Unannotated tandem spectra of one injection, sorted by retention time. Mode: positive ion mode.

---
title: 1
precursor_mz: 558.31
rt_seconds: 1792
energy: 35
m_z: [413.135,431.275,460.831,469.119,475.176,511.939,518.048,521.507,536.729,546.843]
h: [39,51,29,8,17,100,18,30,26,7]

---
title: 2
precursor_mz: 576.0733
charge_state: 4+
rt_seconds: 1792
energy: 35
m_z: [624.737,682.000,683.214,1863.671,1942.144,1948.577,1953.616,1969.846,1979.306,1990.304]
h: [100,16,22,17,18,64,23,55,28,31]

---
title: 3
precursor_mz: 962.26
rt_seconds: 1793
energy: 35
m_z: [425.680,549.517,584.196,753.736,816.589,842.071,883.837,890.494,929.855,944.067]
h: [6,100,12,15,17,9,19,9,66,20]

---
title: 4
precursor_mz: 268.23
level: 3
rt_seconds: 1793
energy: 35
m_z: [183.670,212.025,252.147]
h: [1,100,7]

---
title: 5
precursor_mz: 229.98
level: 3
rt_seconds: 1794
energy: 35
m_z: [138.022,165.936,170.111,184.141,188.100,200.935,202.095,211.825,213.023]
h: [4,2,3,12,8,1,27,100,21]

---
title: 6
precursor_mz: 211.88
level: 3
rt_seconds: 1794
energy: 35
m_z: [169.883,172.397,183.717]
h: [100,7,20]

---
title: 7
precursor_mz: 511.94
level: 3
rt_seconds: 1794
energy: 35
m_z: [298.191,394.153,449.296,463.391,464.096,478.044,510.332]
h: [13,26,16,100,19,20,25]

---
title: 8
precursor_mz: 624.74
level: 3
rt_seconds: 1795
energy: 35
m_z: [196.972,250.321,268.229,319.958,329.897,437.796,549.700,559.576,592.510]
h: [31,48,35,72,100,57,27,48,12]

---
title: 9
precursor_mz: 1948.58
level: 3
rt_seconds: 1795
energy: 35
m_z: [1837.539,1862.102,1872.193,1903.301,1920.986,1921.696,1931.104,1934.423,1935.374,1946.349]
h: [10,25,5,7,100,16,13,15,9,7]

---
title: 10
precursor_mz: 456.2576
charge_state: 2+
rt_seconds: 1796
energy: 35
m_z: [254.213,310.194,350.389,398.841,399.457,505.366,602.502,658.437,659.464,699.510]
h: [43,31,42,100,21,22,48,78,29,34]

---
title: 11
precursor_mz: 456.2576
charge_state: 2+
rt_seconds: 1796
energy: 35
m_z: [254.169,310.255,350.418,398.970,505.370,602.479,603.584,658.402,659.395,699.502]
h: [41,21,33,100,18,31,12,72,24,22]

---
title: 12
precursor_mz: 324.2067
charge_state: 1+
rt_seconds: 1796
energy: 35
m_z: [211.935,268.152,306.138]
h: [3,100,1]

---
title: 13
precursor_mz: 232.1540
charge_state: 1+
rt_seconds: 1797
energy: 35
m_z: [84.945,94.001,144.005,172.988,188.161,190.988,214.059,220.864]
h: [31,1,3,100,23,3,1,1]

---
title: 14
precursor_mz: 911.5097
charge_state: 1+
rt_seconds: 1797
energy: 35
m_z: [505.506,658.471,717.576,755.629,796.794,797.591,814.510,876.596,893.639,894.575]
h: [6,18,6,26,6,9,61,6,80,100]

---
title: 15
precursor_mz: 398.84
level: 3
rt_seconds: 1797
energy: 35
m_z: [224.732,245.780,301.747,302.405,349.065,350.392,351.189,376.846,377.752,385.058]
h: [5,5,67,16,4,100,4,11,14,18]

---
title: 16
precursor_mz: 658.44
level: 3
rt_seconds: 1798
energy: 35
m_z: [224.161,310.226,349.241,407.314,408.358,464.127,543.253,561.330,571.357,640.283]
h: [8,60,13,16,7,31,8,100,27,26]

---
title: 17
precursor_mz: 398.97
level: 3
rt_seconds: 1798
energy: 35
m_z: [195.004,224.666,272.047,301.805,320.824,328.975,350.403,368.920,377.706,384.950]
h: [6,12,7,76,7,8,100,5,11,10]

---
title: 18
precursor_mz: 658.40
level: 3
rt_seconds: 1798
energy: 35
m_z: [213.132,310.176,349.251,407.336,446.341,464.271,543.375,561.432,571.397,640.554]
h: [9,100,34,47,16,41,18,76,79,9]

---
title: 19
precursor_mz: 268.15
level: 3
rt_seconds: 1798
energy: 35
m_z: [212.057,252.216]
h: [100,4]

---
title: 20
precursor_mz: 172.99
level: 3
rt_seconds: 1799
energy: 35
m_z: [70.987,84.957,154.984]
h: [16,100,15]

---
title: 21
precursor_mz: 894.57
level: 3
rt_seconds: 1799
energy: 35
m_z: [333.302,488.319,640.476,658.629,700.473,755.656,796.719,797.607,798.693,850.633]
h: [6,22,6,38,10,16,14,100,6,22]

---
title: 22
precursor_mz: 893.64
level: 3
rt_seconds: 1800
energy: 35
m_z: [252.255,407.447,452.228,506.199,586.634,797.055,797.689,876.664]
h: [16,46,19,16,35,100,10,17]

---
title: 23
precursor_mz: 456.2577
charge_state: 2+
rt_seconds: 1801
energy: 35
m_z: [254.140,310.284,350.386,398.921,505.359,602.375,603.435,658.427,659.568,699.495]
h: [31,20,31,100,15,36,13,67,18,18]

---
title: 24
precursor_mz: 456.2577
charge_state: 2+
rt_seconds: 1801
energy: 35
m_z: [254.165,310.208,350.296,398.983,407.277,505.341,602.448,658.429,659.412,699.437]
h: [35,27,19,100,15,18,40,67,25,21]

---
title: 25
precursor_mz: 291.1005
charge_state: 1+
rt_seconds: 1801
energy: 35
m_z: [123.980,144.918,161.939,170.000,228.039,229.132,245.107,255.163,273.078,274.168]
h: [2,48,100,1,2,1,7,3,16,8]

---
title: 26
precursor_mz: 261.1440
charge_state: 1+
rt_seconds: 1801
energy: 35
m_z: [243.061]
h: [100]

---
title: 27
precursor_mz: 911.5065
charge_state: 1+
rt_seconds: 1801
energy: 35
m_z: [407.334,658.414,717.546,755.535,796.670,797.583,814.636,893.583,894.601,895.750]
h: [5,25,6,24,6,12,53,67,100,7]

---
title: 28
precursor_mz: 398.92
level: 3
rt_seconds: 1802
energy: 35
m_z: [194.928,224.666,301.747,302.563,349.356,350.250,350.866,377.587,384.937,389.672]
h: [6,27,96,19,7,100,42,18,9,9]

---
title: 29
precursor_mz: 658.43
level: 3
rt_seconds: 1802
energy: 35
m_z: [213.076,310.156,349.367,407.334,446.451,464.406,525.507,543.433,561.467,571.348]
h: [27,100,41,77,11,52,13,19,81,60]

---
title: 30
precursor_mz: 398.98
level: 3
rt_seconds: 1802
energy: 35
m_z: [195.007,224.560,225.186,272.374,301.682,349.289,350.208,350.864,377.846,385.036]
h: [9,10,9,19,100,9,81,62,22,18]

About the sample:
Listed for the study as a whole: food metagenome, blank sample
MS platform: LTQ-FT (Thermo Fisher Scientific)
This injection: organism: food metagenome; food: Pork sausage Vienna
Study: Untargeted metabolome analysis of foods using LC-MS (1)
